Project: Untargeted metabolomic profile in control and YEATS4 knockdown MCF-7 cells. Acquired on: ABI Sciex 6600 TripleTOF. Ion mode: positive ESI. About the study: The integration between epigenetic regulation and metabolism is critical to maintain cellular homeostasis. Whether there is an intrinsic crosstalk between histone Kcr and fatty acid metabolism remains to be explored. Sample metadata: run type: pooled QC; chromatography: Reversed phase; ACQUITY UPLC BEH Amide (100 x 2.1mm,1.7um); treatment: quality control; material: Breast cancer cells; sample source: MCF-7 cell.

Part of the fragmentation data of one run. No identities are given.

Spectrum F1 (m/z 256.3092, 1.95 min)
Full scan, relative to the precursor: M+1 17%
256.3058	100
60.0816	26
57.0702	6
43.0572	4
55.0552	4
83.0872	4
85.1093	4
44.0477	2
45.0363	2
58.0683	2
69.0738	2
71.0855	2
89.0632	2
96.9135	2
98.9803	2
133.0851	2
135.0672	2
193.0348	2
212.1098	2
161.1037	2
162.8620	2
165.1784	2

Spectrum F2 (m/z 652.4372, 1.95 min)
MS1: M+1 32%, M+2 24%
256.3081	100
133.0900	70
89.0619	56
184.0811	56
177.1199	42
185.0912	42
635.4114	42
265.1763	28
45.0353	14
63.0376	14
71.0914	14
87.0442	14
119.1221	14
159.0855	14
221.1569	14
223.1426	14
255.9213	14
353.2363	14
397.2546	14
415.2807	14
485.3285	14
503.3193	14

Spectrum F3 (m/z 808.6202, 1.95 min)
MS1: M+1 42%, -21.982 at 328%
808.6222	100
184.0792	54

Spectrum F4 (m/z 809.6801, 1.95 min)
184.0792	100
185.0797	10
750.5345	4
668.5555	3

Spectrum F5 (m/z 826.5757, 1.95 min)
809.6255	100
184.0754	27
185.0816	3
626.5436	3

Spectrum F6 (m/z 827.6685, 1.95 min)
184.0716	100
726.5617	67
46.0368	33
74.0859	33
146.9449	33
160.8755	33
321.8276	33
416.2751	33
503.1428	33
504.0542	33
508.7823	33
548.1647	33
558.2729	33
645.5264	33
652.5583	33
663.1340	33
692.8942	33
742.5170	33
767.4734	33
768.5562	33
808.5902	33
809.5336	33

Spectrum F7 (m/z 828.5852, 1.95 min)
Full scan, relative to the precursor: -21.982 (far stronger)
828.5777	100
184.0716	28
769.4915	21
321.1598	14
162.2116	7
207.7867	7
211.0652	7
229.7747	7
284.8837	7
354.2302	7
400.0916	7
434.2542	7
443.2384	7
471.2674	7
473.2067	7
475.2327	7
504.1425	7
534.0424	7
645.5157	7
671.8117	7
687.5590	7
730.4991	7

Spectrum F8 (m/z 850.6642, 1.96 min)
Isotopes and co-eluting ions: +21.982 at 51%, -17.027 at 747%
850.6650	100
184.0811	83
575.5285	36
828.6020	28
262.0571	14
709.6450	14
101.0746	7
130.0594	7
143.1772	7
155.9512	7
194.0985	7
260.2221	7
339.2957	7
394.8549	7
443.7030	7
509.0296	7
530.7252	7
551.5261	7
577.5532	7
578.5229	7
668.8026	7
687.6400	7

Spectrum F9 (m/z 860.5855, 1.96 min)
184.0811	100
850.6609	23
575.5319	8
603.5691	8
104.1079	4
128.9926	4
213.8778	4
221.1088	4
248.3055	4
260.2652	4
342.8463	4
356.7819	4
367.1802	4
522.3568	4
539.3363	4
570.3649	4
619.5663	4
651.5535	4
664.3469	4
705.5963	4
709.6000	4
726.4973	4

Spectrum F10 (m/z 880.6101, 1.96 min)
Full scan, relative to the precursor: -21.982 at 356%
860.6629	100
184.0868	20
625.5415	13
823.6094	13
862.6183	13
78.8961	7
394.2157	7
622.5012	7
623.5150	7
626.5542	7
756.6185	7
770.8058	7
779.5314	7
782.6068	7
844.5604	7
863.6174	7
865.3364	7
612.7012	6
618.7620	6
621.0574	6
633.4114	6
637.5458	6

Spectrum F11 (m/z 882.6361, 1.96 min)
882.6448	100
184.0792	16
880.6127	12
71.0820	8
523.4944	8
864.5966	8
213.7606	4
217.2555	4
220.1089	4
243.1308	4
384.0471	4
441.3557	4
466.1588	4
527.8669	4
623.5115	4
624.5226	4
625.5063	4
627.5818	4
753.3439	4
760.5589	4
763.8840	4
782.5714	4

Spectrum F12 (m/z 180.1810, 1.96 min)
107.0508	100
45.0372	50
93.0757	50
97.9929	50
137.0655	50
56.9673	25
77.0323	25
79.0572	25
81.0300	25
89.0619	25
95.0644	25
105.0493	25
110.0465	25
112.0636	25
117.0452	25
134.1020	25
138.0496	25
142.0544	25
162.0667	25
162.9571	25
43.0719	21
48.9134	21

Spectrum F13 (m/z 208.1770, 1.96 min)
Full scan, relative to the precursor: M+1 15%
208.1759	100
193.1520	33
192.1455	18
41.0406	9
57.0373	9
59.0523	9
65.0394	9
123.0702	9
165.1206	9
56.0787	4
67.0575	4
69.0714	4
74.0581	4
88.9876	4
110.0657	4
117.0725	4
125.0991	4
137.0589	4
146.0655	4
151.0862	4
152.1192	4
176.1039	4

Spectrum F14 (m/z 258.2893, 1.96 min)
57.0734	100
79.0547	100
208.1819	100
44.0533	50
71.0855	50
83.0898	50
85.0665	50
85.9619	50
91.0544	50
95.0835	50
98.9789	50
109.0419	50
138.0545	50
154.0580	50
159.1139	50
192.1455	50
198.0065	50
212.0382	50
218.1576	50
223.0692	50
229.2573	50
230.8753	50

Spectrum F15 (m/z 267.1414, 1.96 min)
122.0776	100
81.0477	50
123.0843	36
124.0873	36
209.1462	36
98.9887	21
107.0639	21
136.0703	21
151.1000	21
237.1463	21
239.1611	21
54.0339	14
118.0920	14
137.0705	14
139.1034	14
162.1078	14
196.9676	14
264.7486	14
59.0512	7
79.0572	7
93.0621	7
100.0430	7

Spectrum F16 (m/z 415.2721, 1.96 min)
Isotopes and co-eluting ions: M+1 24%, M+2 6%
169.1029	100
70.0666	41
134.0841	33
141.1046	28
86.0988	22
247.1818	17
282.2001	16
229.1573	14
300.2014	11
74.0641	4
116.0756	4
122.0760	4
151.1000	4
157.1399	4
171.1118	4
184.0792	4
185.1390	4
209.1462	4
254.1953	4
328.2021	4
397.2687	4
415.2779	4

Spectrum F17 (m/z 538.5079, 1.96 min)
281.0586	100
283.0602	100
169.1029	75
282.0632	75
70.0702	50
86.0949	50
134.0857	50
147.0659	50
223.0692	50
229.1722	50
300.1551	50
416.0573	50
417.0612	50
59.0242	25
73.0469	25
75.0251	25
85.0328	25
141.1096	25
149.0495	25
247.1708	25
254.0183	25
282.1907	25

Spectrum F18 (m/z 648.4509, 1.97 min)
184.0811	100
648.4542	54
631.3759	40
133.0916	16
266.2645	16
620.5812	16
58.0629	8
86.0819	8
177.1199	8
212.1303	8
221.1443	8
235.9035	8
287.1487	8
343.0284	8
360.2199	8
373.4273	8
386.6515	8
403.7346	8
419.3431	8
447.4379	8
455.2634	8
460.9062	8

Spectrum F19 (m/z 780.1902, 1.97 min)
184.0792	100
639.5275	15
721.5096	11
86.0975	4
597.5146	4

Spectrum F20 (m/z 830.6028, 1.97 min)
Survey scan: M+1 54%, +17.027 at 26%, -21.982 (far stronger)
780.5912	100
830.6017	68
184.0792	40
721.4908	11
771.5279	7
639.5311	6
625.5415	4
144.9534	3
146.9858	3
168.0682	3
250.7230	3
575.4949	3
597.5215	3
732.6165	3
778.1940	3
779.6138	3

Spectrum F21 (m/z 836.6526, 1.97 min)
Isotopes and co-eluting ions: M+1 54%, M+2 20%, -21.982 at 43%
836.6517	100
184.0811	47
830.6017	3
185.0835	1
262.0571	1

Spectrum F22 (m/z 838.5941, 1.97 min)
836.6558	100
184.0773	64
185.0816	6
262.0549	6
86.0962	3
186.0848	3
387.2901	3
697.5670	3
753.5638	3

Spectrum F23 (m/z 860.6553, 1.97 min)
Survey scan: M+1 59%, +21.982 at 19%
860.6630	100
184.0792	39
838.6448	29
86.0975	2
125.0017	2
185.0797	2
801.4806	2
157.8383	1
169.1376	1
173.8675	1
180.9938	1
196.0201	1
234.1755	1
262.0503	1
331.8940	1
350.8947	1
383.7333	1
437.6963	1
444.3427	1
532.3809	1
561.9283	1
631.0333	1

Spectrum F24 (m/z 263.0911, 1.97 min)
132.0173	100
174.0473	40
81.0717	20
86.0115	20
103.0538	20
117.0725	20
130.0723	20
136.0670	20
144.0917	20
190.0705	20
207.9569	20
218.0787	20
221.0879	20
235.0883	20
263.0933	20
176.2121	17
181.1545	17
183.8676	17
184.8981	17
187.9626	17
191.0522	17
195.7761	17

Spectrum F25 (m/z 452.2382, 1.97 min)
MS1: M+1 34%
120.0827	100
279.1746	21
146.0706	10
98.0625	7
104.0520	7
132.1029	7
158.0273	7
174.0639	7
86.1066	3
103.0509	3
133.0852	3
136.0654	3
212.1425	3
222.0921	3
251.0859	3
311.2663	3
321.1422	3
353.2364	3
395.9001	3
408.6801	3
409.8457	3
279.7008	3

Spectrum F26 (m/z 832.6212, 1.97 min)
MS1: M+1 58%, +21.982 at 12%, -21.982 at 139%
832.6240	100
184.0773	46
86.0988	1
623.5396	1
120.0858	1
522.3665	1

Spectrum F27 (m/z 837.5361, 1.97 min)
184.0773	100
832.6281	77
185.0835	21
262.0617	3
752.5457	3
86.0975	2
125.0048	2
577.5431	2
625.5591	2
696.5540	2
780.5873	2

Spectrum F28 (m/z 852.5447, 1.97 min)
837.6602	100
184.0811	41
836.6599	8
130.0514	5
185.0759	5
501.7347	5
577.5296	5
754.5595	5
835.5789	5
86.0949	3
212.8719	3
224.7536	3
273.9232	3
388.6769	3
445.1578	3
558.3792	3
606.5144	3
625.5662	3
670.6976	3
695.4751	3
711.5557	3
732.5594	3

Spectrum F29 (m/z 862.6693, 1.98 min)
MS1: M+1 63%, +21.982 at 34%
862.6678	100
184.0792	40
852.6748	1
86.0988	1

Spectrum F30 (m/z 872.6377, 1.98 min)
862.6678	100
184.0792	20
518.2087	2
597.5352	2
726.5239	2
731.6050	2
854.5841	2

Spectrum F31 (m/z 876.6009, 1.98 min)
184.0773	100
821.6061	42
569.8515	21
594.5399	21
601.5372	21
722.5821	21
735.5598	21
752.5765	21
858.5780	21
872.6154	21
177.0806	10
185.0835	10
318.7993	10
330.1962	10
339.9639	10
344.6676	10
450.1651	10
453.2924	10
461.1205	10
469.5117	10
589.3392	10
598.3703	10

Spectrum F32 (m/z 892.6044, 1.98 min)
184.0754	100
876.6802	23
101.0944	15
471.9816	15
692.5466	15
751.5976	15
768.5796	15
782.3041	15
846.5712	15
182.0504	8
183.9687	8
185.0778	8
186.0887	8
188.1187	8
197.8601	8
220.0464	8
227.1386	8
229.8812	8
305.0936	8
311.1175	8
313.6810	8
340.2076	8

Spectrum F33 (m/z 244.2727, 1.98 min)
83.0898	100
81.0704	95
95.0863	74
97.1045	70
180.1798	67
107.0901	62
69.0703	54
55.0541	53
130.0690	49
121.1075	46
93.0703	46
67.0552	44
79.0572	30
163.1509	25
114.0916	22
124.1155	22
111.0839	21
131.0920	21
57.0713	19
85.0691	17
100.0767	17
135.1178	17

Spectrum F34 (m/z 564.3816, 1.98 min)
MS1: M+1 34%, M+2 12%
133.0900	100
547.3557	93
89.0605	69
177.1218	55
564.3829	46
180.1779	40
45.0353	16
69.0726	16
83.0936	16
87.0481	16
93.0716	16
181.1716	16
221.1506	16
392.4097	16
503.3257	16
55.0541	8
57.0734	8
81.0717	8
97.0699	8
107.0915	8
110.1025	8
117.0710	8

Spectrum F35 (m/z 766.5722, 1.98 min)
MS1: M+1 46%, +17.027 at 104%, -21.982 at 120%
625.5450	100
766.5783	9
339.2983	3
184.0754	3

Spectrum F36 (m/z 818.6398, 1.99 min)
625.5521	100
818.6360	21
184.0773	16
677.5721	10
766.5549	9
339.2957	4

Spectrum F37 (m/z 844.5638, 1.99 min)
818.6360	100
184.0831	87
703.5968	86
677.5868	52
785.4756	35
43.0120	17
111.1328	17
354.1456	17
374.2181	17
451.7588	17
546.1431	17
576.6856	17
589.8818	17
664.6513	17
682.6666	17
708.2418	17
759.4703	17
799.5402	17
800.5380	17
818.4430	17
826.5402	17
548.1253	15

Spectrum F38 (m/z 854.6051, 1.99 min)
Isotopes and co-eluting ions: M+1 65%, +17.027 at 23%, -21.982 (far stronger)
854.6006	100
184.0811	70
844.6463	13
421.9834	8
627.5397	8
769.5735	8
795.5198	8
836.5948	8
45.9148	4
60.0827	4
74.9339	4
185.0797	4
249.9381	4
275.9178	4
288.9615	4
310.9490	4
427.0449	4
508.3006	4
510.8894	4
558.3461	4
588.6844	4
596.0486	4

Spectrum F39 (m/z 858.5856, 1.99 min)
184.0792	100
854.6047	53
799.5521	29
760.6210	19
795.6070	19
185.0816	10
187.8682	10
196.9124	10
228.1501	10
240.2229	10
287.1702	10
393.2676	10
457.6926	10
460.7946	10
485.4121	10
575.2454	10
671.5313	10
675.5872	10
715.8922	10
717.5740	10
733.5982	10
736.2728	10

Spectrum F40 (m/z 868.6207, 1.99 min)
858.6439	100
727.5964	51
184.0831	31
466.5231	20
495.6932	20
783.6058	20
850.6611	20
103.9173	10
129.9825	10
130.8411	10
184.8083	10
185.0721	10
189.9950	10
215.2364	10
261.0412	10
287.2274	10
334.8758	10
337.1479	10
347.1089	10
347.3996	10
356.3043	10
455.1675	10

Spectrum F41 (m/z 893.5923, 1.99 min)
893.6013	100
184.0811	60
808.6263	60
868.7008	60
158.1333	40
185.0874	40
754.5596	40
227.9675	20
291.9627	20
314.0669	20
324.0981	20
329.7060	20
431.0300	20
465.9041	20
487.9514	20
493.6740	20
499.3608	20
541.0283	20
595.2255	20
643.4073	20
715.4297	20
727.6153	20

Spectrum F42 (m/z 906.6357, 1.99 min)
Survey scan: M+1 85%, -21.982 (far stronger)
906.6467	100
893.7021	71
651.5715	36
109.0947	18
184.0811	18
191.0891	18
220.8623	18
285.0806	18
298.3682	18
312.6961	18
355.2281	18
377.2064	18
388.1396	18
481.9720	18
512.9180	18
524.0510	18
535.2156	18
611.1611	18
663.4598	18
668.3739	18
716.4488	18
730.8336	18

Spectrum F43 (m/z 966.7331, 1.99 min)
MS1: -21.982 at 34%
966.7310	100
906.6594	24
118.1608	16
184.0850	16
581.9862	16
683.9561	16
45.0599	8
52.0453	8
58.9346	8
143.0326	8
209.0060	8
255.8966	8
286.2540	8
381.3529	8
412.8271	8
481.8795	8
516.8596	8
529.6121	8
547.4905	8
599.7462	8
610.5046	8
711.4695	8

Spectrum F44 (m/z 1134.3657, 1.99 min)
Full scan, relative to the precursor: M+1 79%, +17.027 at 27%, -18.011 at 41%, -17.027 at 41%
966.7310	100
184.0792	50
755.5636	50
97.8955	25
163.1670	25
204.9804	25
317.0852	25
397.6946	25
481.3860	25
529.0786	25
545.4700	25
548.9515	25
562.9115	25
594.9409	25
682.9163	25
683.5592	25
691.7590	25
695.4566	25
732.5366	25
746.5243	25
752.5187	25
754.5712	25

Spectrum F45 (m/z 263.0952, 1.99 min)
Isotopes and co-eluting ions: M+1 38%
86.0102	100
132.0173	100
144.0850	75
174.0454	75
58.9994	50
100.0247	50
190.0686	50
113.8560	25
119.0423	25
130.0706	25
158.0909	25
173.0401	25
217.0836	25
220.8665	25
237.1116	25
167.1894	21
168.0901	21
177.0750	21
177.7920	21
178.2195	21
186.0983	21
187.7757	21

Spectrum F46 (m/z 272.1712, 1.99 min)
70.0666	100
71.0891	42
75.0288	42
44.0486	28
57.0723	28
62.0629	28
93.0716	28
107.0886	28
141.1112	28
254.2872	28
55.0854	14
69.0726	14
85.1093	14
90.0580	14
95.0849	14
109.0991	14
115.0785	14
127.0622	14
132.0883	14
151.0586	14
159.1032	14
174.0473	14

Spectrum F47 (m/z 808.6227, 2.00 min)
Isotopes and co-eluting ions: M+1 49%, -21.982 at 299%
808.6183	100
184.0792	45
749.5301	1

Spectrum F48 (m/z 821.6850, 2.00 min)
808.6183	100
184.0792	33
680.5972	4

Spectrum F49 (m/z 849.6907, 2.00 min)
184.0811	100
821.6263	39
185.0836	24
680.5935	24
708.6495	16
831.6227	16
186.0829	8
186.9659	8
208.7745	8
216.1921	8
263.1868	8
267.9826	8
314.9691	8
322.2463	8
327.1261	8
353.0330	8
393.7889	8
625.5064	8
674.1196	8
703.4365	8
712.6282	8
732.5937	8

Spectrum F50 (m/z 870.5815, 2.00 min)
861.6528	100
184.0811	46
729.6107	44
185.0816	12
227.0137	12
588.6605	12
811.5903	12
867.9554	12
168.2049	6
173.1954	6
177.1255	6
194.0437	6
250.9211	6
254.1729	6
257.7524	6
262.3120	6
282.9207	6
299.7511	6
307.2527	6
312.6663	6
313.3674	6
384.8105	6

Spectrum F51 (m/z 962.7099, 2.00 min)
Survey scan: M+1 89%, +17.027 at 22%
962.7108	100
870.6321	23
184.0773	15
262.0549	15
529.9258	15
605.7429	15
729.6031	15
131.9947	8
151.9910	8
160.0121	8
192.9021	8
235.0646	8
248.0022	8
256.9543	8
258.7167	8
278.2643	8
302.8834	8
409.2741	8
422.6737	8
426.7139	8
445.4336	8
494.2237	8

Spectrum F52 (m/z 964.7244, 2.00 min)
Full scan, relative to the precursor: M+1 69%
964.7264	100
184.0831	12
91.0664	6
298.7130	6
605.5561	6
962.7326	6
134.0792	3
134.8321	3
138.9791	3
157.0818	3
175.1392	3
177.2116	3
192.9138	3
199.2027	3
202.9552	3
214.8243	3
227.9039	3
234.1003	3
246.7357	3
267.7319	3
278.7005	3
286.9345	3

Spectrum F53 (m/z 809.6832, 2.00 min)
184.0809	100
185.0833	11
86.0987	2

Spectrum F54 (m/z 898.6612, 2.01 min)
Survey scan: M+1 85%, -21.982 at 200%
862.6710	100
184.0809	20
898.6740	16
623.5214	3
859.9942	3

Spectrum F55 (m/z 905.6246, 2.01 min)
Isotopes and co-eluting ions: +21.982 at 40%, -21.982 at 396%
184.0771	100
203.7747	67
486.1705	67
692.5643	67
846.5538	67
849.9511	67
850.6191	67
898.6655	67
154.0875	33
158.8727	33
167.8622	33
185.0910	33
191.7870	33
195.1825	33
199.7722	33
222.7688	33
228.8189	33
254.3071	33
322.6699	33
333.1981	33
347.8184	33
349.8000	33

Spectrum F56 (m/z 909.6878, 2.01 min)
184.0809	100
185.0853	18
86.0987	4
905.6558	4
906.8361	4

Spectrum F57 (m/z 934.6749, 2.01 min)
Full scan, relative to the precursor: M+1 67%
934.6694	100
909.6611	67
184.0809	17
875.5894	10
409.0234	7
610.3373	7
890.6493	7
162.9928	3
181.9250	3
185.0872	3
212.8409	3
232.9510	3
235.0966	3
257.9688	3
273.8903	3
279.1743	3
292.9189	3
339.8288	3
416.9344	3
427.3581	3
430.2858	3
436.6791	3

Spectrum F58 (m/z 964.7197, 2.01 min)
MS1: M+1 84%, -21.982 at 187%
964.7166	100
934.6651	17
184.0867	11
367.3387	11
444.3096	11
157.1327	6
160.1738	6
171.1906	6
177.1552	6
185.1235	6
229.8192	6
232.2266	6
302.1131	6
312.3007	6
313.3024	6
372.1841	6
384.7190	6
385.0140	6
425.6747	6
437.0081	6
443.6937	6
453.3458	6

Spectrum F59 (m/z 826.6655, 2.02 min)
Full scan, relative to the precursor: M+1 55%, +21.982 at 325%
820.6428	100
826.6564	84
184.0733	48
679.5922	33
396.7670	11
643.4993	11
685.6360	11
767.5115	11
110.1024	6
227.0918	6
243.9200	6
250.9653	6
294.7690	6
360.7131	6
368.2443	6
369.2374	6
467.8743	6
525.8696	6
651.5599	6
760.3217	6
761.4924	6
767.3675	6

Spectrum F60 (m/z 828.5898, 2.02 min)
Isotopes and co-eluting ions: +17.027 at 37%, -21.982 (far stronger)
828.5809	100
184.0790	17
826.6403	17
769.5375	13
645.5043	10
743.5352	7
767.5154	7
792.5606	7
86.0987	3
93.0295	3
144.9194	3
146.9822	3
177.1309	3
298.8560	3
308.3076	3
361.2872	3
400.2121	3
432.4808	3
507.0398	3
539.0453	3
573.4765	3
652.8304	3
